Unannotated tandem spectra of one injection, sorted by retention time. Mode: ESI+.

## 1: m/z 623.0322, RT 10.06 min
623.0330|888
558.9926|61
558.0133|379
541.0125|117
540.0058|999
539.8655|64
494.0071|79
477.9855|323
475.9922|278
457.9815|74
455.9909|154
415.9747|184
413.9788|93
411.9840|58
395.9685|71
393.9719|278
351.9583|76
331.9619|108
329.9561|75
287.9446|71
274.9371|90
243.9393|71

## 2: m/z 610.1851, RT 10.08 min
418.9932|303
400.9841|205
373.0817|98
359.0373|116
357.0653|189
356.0693|297
355.0679|999
344.9784|166
327.3387|142
299.0576|444
286.0123|178
285.0052|463
281.0551|102
267.9990|106
241.1053|105
240.0982|170
239.0923|753
225.0394|159
168.0567|143
167.0578|566
149.0455|165
147.0664|98

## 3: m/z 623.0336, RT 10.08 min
623.0322|806
559.0204|132
558.0214|197
540.0065|999
478.9899|129
477.9893|459
475.9882|351
457.9825|161
455.9939|218
416.9750|143
415.9767|204
413.9783|175
394.9689|76
393.9729|234
351.9598|126
349.9682|186
331.9494|168
289.9424|80
288.9268|120
249.9682|91
248.9809|81
197.0793|97

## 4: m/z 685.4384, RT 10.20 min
685.4304|999
620.4382|28
520.1880|25
450.9896|26
388.1312|28
369.0831|29
323.1483|35
298.9554|29
295.1526|57
255.1172|28
242.8475|24
239.0867|25
216.9229|42
195.0922|26
170.9554|28
163.0719|29
153.0527|24
147.0825|29
135.0729|27
135.0036|33
123.0414|32
99.0114|37

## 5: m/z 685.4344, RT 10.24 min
685.4338|999

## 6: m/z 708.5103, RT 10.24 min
665.4644|38
664.4568|222
663.4501|466
609.4014|67
608.3936|287
607.3901|889
553.3313|63
552.3297|374
551.3276|999
497.2679|55
496.2688|271
495.2645|916
440.2041|61
439.1997|167

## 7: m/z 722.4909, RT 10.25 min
686.4454|51
685.4319|999
685.3571|58
664.4424|30
663.4548|103
608.3912|67
607.3940|160
553.3337|34
552.3232|91
551.3242|201
496.2633|55
495.2627|299
439.2025|69

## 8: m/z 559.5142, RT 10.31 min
559.5197|999
433.8296|70
393.1881|55
392.1691|61
344.9968|63
341.1747|63
329.1648|63
261.0503|56
255.0396|61
226.9529|156
217.0629|57
216.9901|69
197.0672|97
188.9174|69
185.9826|68
184.9720|62
181.9042|85
175.0288|66
161.0206|75
148.9612|58
123.0397|56
120.9886|71

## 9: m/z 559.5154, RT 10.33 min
559.5140|999
494.2382|42
471.3802|53
353.0562|39
351.2054|47
321.0576|42
280.8778|43
226.0491|52
177.0892|41
175.0727|55
175.0338|73
158.9656|49
149.0946|39

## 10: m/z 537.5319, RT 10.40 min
299.3055|85
283.2775|182
282.2779|999
281.2933|185

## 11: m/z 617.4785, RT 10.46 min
615.5844|114
561.5124|101
560.5256|237
560.4767|64
559.5184|999
559.4152|76
484.9799|52
390.9990|84
343.0374|55
340.1382|62
323.2226|82
301.2287|59
298.0541|53
287.9645|53
252.8832|54
245.0430|77
206.9738|52
164.0407|55
135.9646|60

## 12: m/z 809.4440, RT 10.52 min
809.4477|999
623.0188|49
583.2867|94
583.2426|84
469.1491|61
464.7928|48
345.0005|49
330.0280|56
329.1063|56
327.1172|56
301.2163|86
296.1390|52
267.8326|50
254.1569|52
235.0967|72
210.0228|81
205.9792|55
204.0651|49
184.0713|55
160.0363|48
140.0675|51

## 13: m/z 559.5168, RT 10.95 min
559.5156|999
496.9781|50
447.2863|65
331.1907|57
293.2376|50
289.1011|101
275.1379|49
265.1181|76
257.0073|58
246.1036|61
231.0277|51
226.9528|85
222.8798|52
218.9190|49
216.9291|106
214.9938|73
213.1157|51
201.0094|70
184.9772|53
176.0672|139
121.9981|61

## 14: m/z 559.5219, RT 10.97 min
559.5141|999
557.4948|62
518.1340|59
493.7063|55
323.1607|53
310.9986|57
290.9716|55
259.1313|82
254.9838|86
244.9007|59
226.9481|83
219.0195|57
217.0188|54
216.9272|70
184.9791|65
184.8848|77
162.0627|54
158.9677|136
150.9811|53
146.9888|59
104.9617|64
97.0657|62

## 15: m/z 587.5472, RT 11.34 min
587.5435|999
539.1069|56
519.2399|56
453.1130|52
379.1741|52
350.9051|58
349.0961|51
342.9146|50
317.0582|50
315.1796|100
299.0599|57
285.8922|52
207.1017|45
205.0418|46
197.0749|97
191.0348|78
181.0820|75
158.9383|50
145.0595|60
104.9886|56

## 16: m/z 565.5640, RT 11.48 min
497.0005|32
333.1514|31
328.3452|68
327.3412|71
311.3168|161
310.3089|699
310.2390|31
309.3285|108
299.3019|117
283.2831|153
282.2783|999
281.2953|111
226.9511|102
193.0818|40
187.1087|32
182.9767|30
158.9628|194
156.9948|34

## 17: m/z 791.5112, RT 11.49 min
725.3919|60
589.5588|190
588.5370|224
587.5438|999
546.8003|66
520.9360|60
483.1490|65
466.8104|70
339.1743|70
315.2162|75
305.0921|64
275.1262|61
273.0934|60
259.1251|61
226.9496|259
219.0901|68
209.0099|68
205.0449|68
195.0026|78
158.9655|487
133.9799|63
132.9846|110

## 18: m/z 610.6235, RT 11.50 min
566.5704|45
565.5704|81
328.3389|77
327.3354|372
311.3062|233
310.3093|999
310.2599|38
309.3226|125
300.3011|54
299.3022|484
283.2784|217
282.2774|943
281.2959|258
263.2620|38
193.1180|45
181.0860|43
176.0745|33
172.0284|38
162.0505|50
158.9558|40
137.0543|55
134.9959|34

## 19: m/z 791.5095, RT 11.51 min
591.5385|46
588.5486|554
587.5451|999
586.1571|47
516.0499|51
453.1703|47
432.7828|46
410.1436|46
388.9651|52
333.0042|66
309.0259|51
308.9629|54
301.2099|60
256.0190|46
253.0076|46
252.9678|58
226.9485|216
175.1023|64
175.0347|46
158.9566|242
140.0684|46
104.1035|56

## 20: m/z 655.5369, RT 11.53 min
589.5468|107
588.5487|358
587.5463|999
587.4701|122
453.1542|83
417.2094|57
372.1285|51
320.9568|55
319.0602|51
315.1909|51
285.0054|69
277.0384|54
261.0504|61
254.1535|68
252.9724|61
231.0973|52
226.9531|84
205.0436|60
176.0292|75
165.0336|54
158.9650|135
103.0377|53

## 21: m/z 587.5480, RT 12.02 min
587.5464|999
519.1986|41
385.2184|44
380.9908|45
376.1814|56
358.0478|43
289.2602|52
287.1128|62
259.1229|58
257.9178|37
226.9441|90
225.1036|37
219.0943|45
213.0134|74
205.0453|42
202.9894|42
184.9983|51
181.0774|69
178.0844|58
176.0628|56
158.9667|65
132.9848|58

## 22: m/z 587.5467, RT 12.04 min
587.5473|999
423.1225|74
371.1613|57
335.9645|67
325.1251|62
315.1943|93
309.1342|59
309.0222|63
280.9944|60
254.9822|73
246.0572|61
226.9454|71
217.9882|57
216.9184|99
212.1449|59
211.0927|64
205.0420|69
204.9899|74
189.0116|57
184.8940|89
175.0322|64
148.9883|66

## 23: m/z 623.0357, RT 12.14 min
623.0314|662
602.0090|70
558.0206|270
540.9892|94
540.0092|999
479.0064|64
477.9906|526
475.9931|295
455.9830|155
415.9742|186
413.9752|186
411.9814|63
395.9632|62
393.9671|166
333.9526|65
331.9532|238
311.9445|61
291.9460|68
287.9485|57
284.8111|63
248.9792|71
177.0085|59

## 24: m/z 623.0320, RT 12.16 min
623.0300|999
602.0314|68
559.0063|58
558.0125|342
541.0096|156
540.0026|795
477.9890|445
475.9913|249
457.9809|80
455.9858|228
415.9691|162
413.9771|233
393.9689|385
331.9535|129
291.9318|67
290.9252|86
289.9395|89
287.9478|103
284.8078|91
274.9305|65
267.9350|72
125.9911|64

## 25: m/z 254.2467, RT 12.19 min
254.2455|193
238.1139|56
213.2395|141
213.1084|66
212.2373|999
211.0720|67
210.2127|103
199.0959|71
173.0833|96
171.1052|73
156.1779|55
152.0967|59
151.9402|48
142.1627|59
137.1315|48
117.0742|66
108.0848|63
107.0628|74

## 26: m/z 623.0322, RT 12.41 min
623.0319|971
558.0165|359
541.0111|138
540.0056|999
477.9886|456
475.9918|252
457.9822|74
455.9883|250
415.9718|205
413.9765|206
395.9635|63
393.9698|273
373.9614|50
351.9626|98
333.9494|64
331.9519|140
329.9564|44
311.9466|49
290.9252|51
289.9427|84
287.9464|64
269.9379|62

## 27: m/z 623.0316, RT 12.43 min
623.0316|853
559.0204|52
558.0163|366
541.0111|102
540.0050|999
477.9893|417
475.9935|263
457.9808|70
455.9882|245
415.9724|156
413.9760|161
393.9705|236
391.9738|43
353.9558|48
351.9587|109
331.9531|166
329.9603|43
291.9375|48
290.9263|43
289.9447|69
274.9342|43
269.9348|56

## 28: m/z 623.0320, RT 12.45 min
623.0315|828
559.0135|48
558.0184|343
541.0092|133
540.0058|999
478.9886|44
477.9894|442
475.9933|223
457.9812|81
455.9879|204
415.9728|135
413.9764|135
393.9689|241
373.9671|57
353.9537|58
351.9599|82
333.9488|48
331.9523|114
291.9371|48
289.9438|73
287.9496|55
269.9368|54

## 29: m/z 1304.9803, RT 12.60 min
1304.9858|122
724.9760|35
711.9590|47
704.9634|71
703.9615|397
702.9622|113
701.9626|999
685.9470|56
683.9534|123

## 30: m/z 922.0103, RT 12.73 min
922.0146|999
920.2215|36
909.0426|40
897.4568|44
897.1862|35
884.0114|50
878.2335|39
870.2643|50
721.9839|52
644.0135|36
622.0428|66
314.8733|37
301.1461|108
295.9137|50
294.9208|42
282.8882|128
280.8865|45
266.9091|62
246.8699|50
245.0201|45
226.8905|35
178.9773|52

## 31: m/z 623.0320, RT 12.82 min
623.0324|945
558.0173|362
541.0084|146
540.0060|999
478.9895|46
477.9886|424
475.9925|268
457.9839|83
455.9872|216
415.9718|134
413.9752|175
393.9688|244
373.9636|49
353.9552|53
351.9583|91
331.9537|132
329.9593|40
291.9359|39
290.9266|39
289.9434|73
287.9470|44
269.9391|47

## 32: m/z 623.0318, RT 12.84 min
623.0324|911
558.0166|310
541.0087|115
540.0060|999
478.9888|49
477.9889|379
475.9932|252
457.9835|59
455.9867|212
415.9713|123
413.9760|143
395.9651|42
393.9689|232
373.9626|57
353.9536|47
351.9598|87
333.9491|48
331.9531|113
291.9369|44
290.9258|47
289.9412|59
287.9464|46

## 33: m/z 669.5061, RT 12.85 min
658.0106|31
639.4860|36
624.0383|31
623.0341|170
622.0280|999
621.9091|30
602.0244|116
541.0031|57
540.0039|118
455.9835|35
415.9763|30

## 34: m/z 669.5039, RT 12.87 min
624.0704|30
624.0298|52
623.0307|236
622.9828|32
622.0284|999
602.0229|105
540.0046|32
519.9802|33

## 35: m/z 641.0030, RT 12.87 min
641.0063|96
623.0240|84
622.0338|128
621.9934|110
617.9584|77
603.0151|332
602.0267|999
590.8317|86
582.0109|113
576.7244|91
559.6860|84
533.7125|76
518.0234|83
501.7696|94
450.4077|106

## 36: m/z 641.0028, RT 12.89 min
622.0239|252
621.9531|121
603.0121|198
602.0195|999
582.0191|236
581.1205|133
530.1453|109
439.8944|121
419.8484|127
392.8159|127
337.8595|111
334.9417|107
230.8877|111
125.9895|129

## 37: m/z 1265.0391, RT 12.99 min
992.6010|41
808.6180|74
801.4865|38
738.0649|40
646.0215|57
645.0087|155
644.9163|58
644.0089|999
643.9443|120
643.8911|54
622.0425|277
621.9913|53
621.9457|62
590.2775|39
296.9075|47

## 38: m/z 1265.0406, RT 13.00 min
1099.2705|45
1062.8489|40
1000.5757|43
998.4696|57
875.7624|49
857.2496|44
691.0431|55
646.0486|49
646.0057|49
645.0167|348
644.0118|999
622.0306|180
560.7069|50
554.7288|49

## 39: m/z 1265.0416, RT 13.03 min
912.0826|55
852.9069|36
828.1143|34
706.4232|44
646.0369|34
645.0130|277
644.0140|999
643.8975|36
623.0302|90
622.0270|153
314.8744|34

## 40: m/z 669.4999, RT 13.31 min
657.9821|56
642.0054|36
623.0346|245
622.0293|999
621.9502|58
602.0247|247
582.0334|35
562.0106|54
558.0009|42
541.0213|41
540.0002|130
520.0044|69
466.9743|34
455.9873|35
435.9784|34
402.9377|37
393.9734|41
340.9746|38
309.9684|35
274.9456|47
271.8281|42
248.9935|35

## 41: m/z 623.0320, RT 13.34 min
623.0322|892
559.0208|44
558.0162|361
541.0080|118
540.0060|999
478.9866|42
477.9887|381
475.9918|213
457.9836|68
455.9865|185
415.9714|126
413.9756|140
393.9697|239
373.9624|49
353.9547|37
351.9594|89
331.9549|121
329.9571|43
290.9276|41
289.9423|76
269.9365|54
125.9918|38

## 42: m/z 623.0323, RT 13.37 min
623.0319|932
559.0199|49
558.0151|355
541.0082|129
540.0048|999
478.9894|54
477.9891|396
475.9932|262
457.9826|62
455.9863|231
415.9712|148
413.9749|164
395.9644|46
393.9693|270
353.9536|55
351.9578|106
331.9523|117
290.9263|46
289.9425|82
287.9462|43
269.9347|50
125.9910|44

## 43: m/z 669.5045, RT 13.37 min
648.9934|77
641.5425|30
641.4931|37
640.1744|32
633.0368|37
624.4493|37
623.0349|334
622.9575|30
622.0261|999
603.0338|42
602.0311|95
539.9999|110
374.0283|33

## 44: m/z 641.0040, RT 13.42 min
617.9567|61
603.0202|169
602.0221|999
601.9061|64
582.0114|64
557.8380|65
535.1542|57
518.0077|110
435.9992|55
351.9995|56
289.9344|93

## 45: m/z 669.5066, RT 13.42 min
641.0032|35
623.0281|174
622.0272|999
603.8268|36
603.0475|32
602.0274|123
542.0113|32
541.0170|34
540.0078|114
496.9973|39
440.4087|32
336.2896|34

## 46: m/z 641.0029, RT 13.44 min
641.0076|91
630.9981|91
603.0178|127
602.0226|999
601.9425|72
562.0108|69
540.0562|56
533.8492|67
518.0066|54
421.9749|63
393.1884|55
353.9747|52
346.9935|55
191.9926|65

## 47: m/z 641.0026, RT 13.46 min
640.9940|209
637.9725|110
622.0241|49
603.0666|52
603.0249|94
602.0223|999
582.0204|196
562.0146|83
540.0172|78
527.8036|57
455.9870|63
435.0909|53
388.7889|57
283.1358|64
279.8369|55

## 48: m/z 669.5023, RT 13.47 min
648.4969|33
624.0549|42
623.9246|30
623.0267|146
622.0271|999
602.0195|258
539.9969|92
477.9861|36
462.7487|40
393.9669|35

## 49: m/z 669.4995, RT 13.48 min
647.9989|41
623.0289|248
622.0258|999
621.9222|43
615.6743|40
603.0237|83
602.0208|294
541.9852|30
539.9964|55
496.7968|31
189.0010|31

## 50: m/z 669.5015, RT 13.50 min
648.9907|40
641.0172|51
625.0306|39
623.0369|85
622.0327|999
621.8800|43
602.0131|220
582.0154|47
579.9642|33
562.0051|47
540.0101|146
187.9943|32
155.0146|33

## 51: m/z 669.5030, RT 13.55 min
641.5206|41
623.0383|252
622.0273|999
602.0363|166
582.0132|83
560.7758|58
540.0121|183
478.9893|49
477.9955|55
394.9635|68
378.9624|39
312.9948|44
186.9671|39
125.9979|41

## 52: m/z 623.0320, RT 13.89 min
623.0313|874
559.0156|54
558.0164|334
541.0070|123
540.0051|999
477.9887|363
475.9938|213
457.9805|71
455.9860|187
415.9721|143
413.9759|142
395.9666|39
393.9691|238
373.9646|42
351.9603|93
331.9524|148
291.9372|46
290.9253|39
289.9418|62
287.9480|44
269.9369|43
125.9919|39

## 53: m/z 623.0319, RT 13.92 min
623.0319|914
558.0156|354
541.0081|120
540.0055|999
478.9896|50
477.9879|404
475.9930|248
457.9831|63
455.9867|221
416.9605|43
415.9707|149
413.9769|144
393.9700|243
373.9657|50
353.9561|55
351.9586|88
333.9499|47
331.9529|123
291.9362|50
289.9420|74
287.9463|49
269.9355|46

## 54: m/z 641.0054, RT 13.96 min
641.0095|211
617.9518|57
603.0253|197
602.0318|999
601.9599|76
600.3456|51
583.0456|60
582.0038|192
546.7529|63
541.1089|70
540.0160|84
537.9990|64
517.9813|146
456.4270|56
455.9696|99
417.0878|57
374.9333|53
292.9782|51
189.0121|60

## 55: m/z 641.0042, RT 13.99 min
603.0247|136
602.0175|999
582.0256|89
550.7133|51
519.0043|54
518.0262|101
507.1071|57
496.9968|51
451.9361|52
440.0707|51
375.0360|51
331.9599|57
276.9731|71

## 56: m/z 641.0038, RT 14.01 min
640.9968|63
619.9870|58
603.0237|128
602.0208|999
601.9425|82
542.0196|47
518.0052|64
517.3795|46
500.0072|96
444.7791|49
431.0410|48
268.9611|46
103.9913|49

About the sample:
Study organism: Coral
MS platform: Q Exactive
Study: Coral Organelles
MassIVE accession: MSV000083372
